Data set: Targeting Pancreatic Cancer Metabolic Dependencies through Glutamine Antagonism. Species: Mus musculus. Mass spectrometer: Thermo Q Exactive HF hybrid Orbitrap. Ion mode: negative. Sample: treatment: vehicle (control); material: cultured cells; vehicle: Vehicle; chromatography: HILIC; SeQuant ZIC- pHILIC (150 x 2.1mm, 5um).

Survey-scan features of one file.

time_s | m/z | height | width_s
660 | 215.0913 | 3.8e4 | 12
660 | 137.0339 | 3.4e4 | 13
660 | 303.2321 | 3.3e4 | 47
661 | 77.0273 | 5.3e4 | 14
661 | 78.0607 | 4.6e4 | 21
661 | 122.0092 | 4.5e4 | 6
661 | 176.0086 | 4.3e4 | 11
661 | 188.0201 | 4.3e4 | 10
661 | 347.0584 | 4.2e4 | 15
661 | 111.0185 | 3.0e4 | 51
661 | 115.0386 | 2.5e4 | 40
661 | 167.0567 | 2.5e4 | 27
663 | 72.0080 | 3.5e4 | 7
663 | 487.9437 | 3.3e4 | 8
664 | 88.0241 | 4.8e4 | 15
664 | 496.1590 | 3.9e4 | 17
664 | 271.1013 | 3.4e4 | 8
664 | 292.0154 | 2.5e4 | 16
665 | 540.0518 | 1.0e5 | 16
665 | 88.0539 | 4.9e4 | 20
665 | 122.0113 | 4.1e4 | 6
665 | 166.0917 | 3.3e4 | 15
666 | 662.0997 | 7.0e4 | 14
666 | 157.1224 | 4.6e4 | 46
666 | 329.1229 | 4.2e4 | 32
668 | 199.1694 | 2.6e4 | 56
669 | 254.6967 | 3.4e4 | 14
669 | 91.0055 | 3.3e4 | 21
669 | 138.8594 | 2.7e4 | 13
670 | 94.9628 | 1.0e5 | 22
670 | 766.1052 | 5.2e4 | 16
670 | 166.0150 | 3.6e4 | 24
670 | 230.0213 | 2.5e4 | 17
672 | 232.9237 | 1.4e5 | 20
672 | 126.9037 | 1.2e5 | 39
672 | 185.0544 | 5.8e4 | 18
672 | 288.9081 | 3.6e4 | 18
672 | 111.0074 | 3.2e4 | 43
672 | 176.0429 | 2.7e4 | 14
673 | 382.5490 | 1.3e5 | 16
673 | 94.9964 | 1.0e5 | 13
673 | 286.9111 | 8.7e4 | 18
673 | 88.0544 | 5.4e4 | 11
673 | 167.0567 | 4.0e4 | 52
673 | 91.0368 | 3.6e4 | 15
673 | 123.9261 | 3.6e4 | 15
673 | 78.0609 | 3.5e4 | 13
674 | 127.8960 | 1.3e5 | 44
674 | 96.9760 | 9.7e4 | 55
674 | 78.0729 | 3.3e4 | 7
674 | 293.0092 | 2.6e4 | 18
674 | 248.0319 | 2.5e4 | 13
675 | 92.9999 | 5.7e4 | 68
675 | 298.1133 | 4.8e4 | 28
675 | 166.0223 | 4.0e4 | 5
675 | 157.0501 | 3.8e4 | 9
676 | 139.9832 | 7.2e4 | 14
676 | 101.0230 | 6.6e4 | 13
676 | 202.0824 | 6.4e4 | 15
676 | 121.9871 | 5.1e4 | 10
676 | 418.1106 | 4.8e4 | 13
676 | 127.9833 | 4.3e4 | 12
678 | 71.0127 | 1.3e5 | 10
678 | 113.0231 | 1.3e5 | 13
678 | 85.0282 | 5.7e4 | 21
678 | 225.7948 | 4.4e4 | 13
679 | 179.0550 | 6.3e4 | 14
679 | 102.0182 | 5.9e4 | 28
679 | 114.9005 | 4.6e4 | 22
679 | 170.0203 | 3.9e4 | 9
679 | 168.0487 | 3.3e4 | 22
679 | 194.9390 | 3.0e4 | 15
679 | 206.0460 | 2.5e4 | 24
681 | 173.9567 | 5.7e4 | 14
681 | 166.0915 | 3.5e4 | 16
681 | 174.9533 | 3.2e4 | 18
681 | 123.9255 | 3.1e4 | 56
682 | 223.7974 | 9.6e4 | 96
682 | 241.0108 | 7.5e4 | 15
682 | 163.0340 | 5.7e4 | 16
682 | 89.0415 | 5.5e4 | 29
682 | 127.9825 | 5.0e4 | 22
682 | 175.0603 | 5.0e4 | 38
682 | 168.0492 | 4.2e4 | 54
682 | 78.0827 | 3.8e4 | 5
682 | 166.0139 | 3.6e4 | 19
683 | 108.0110 | 6.0e4 | 11
683 | 249.0542 | 5.0e4 | 14
683 | 170.0198 | 3.3e4 | 18
683 | 224.8025 | 3.2e4 | 73
683 | 281.9767 | 2.9e4 | 8
684 | 78.0832 | 5.6e4 | 5
684 | 309.1080 | 4.3e4 | 17
684 | 196.0278 | 4.2e4 | 15
684 | 325.1241 | 3.9e4 | 9
686 | 94.9628 | 1.1e5 | 16
686 | 257.0770 | 1.1e5 | 10
686 | 350.0393 | 9.1e4 | 15
686 | 78.0831 | 5.4e4 | 7
686 | 319.0255 | 3.9e4 | 13
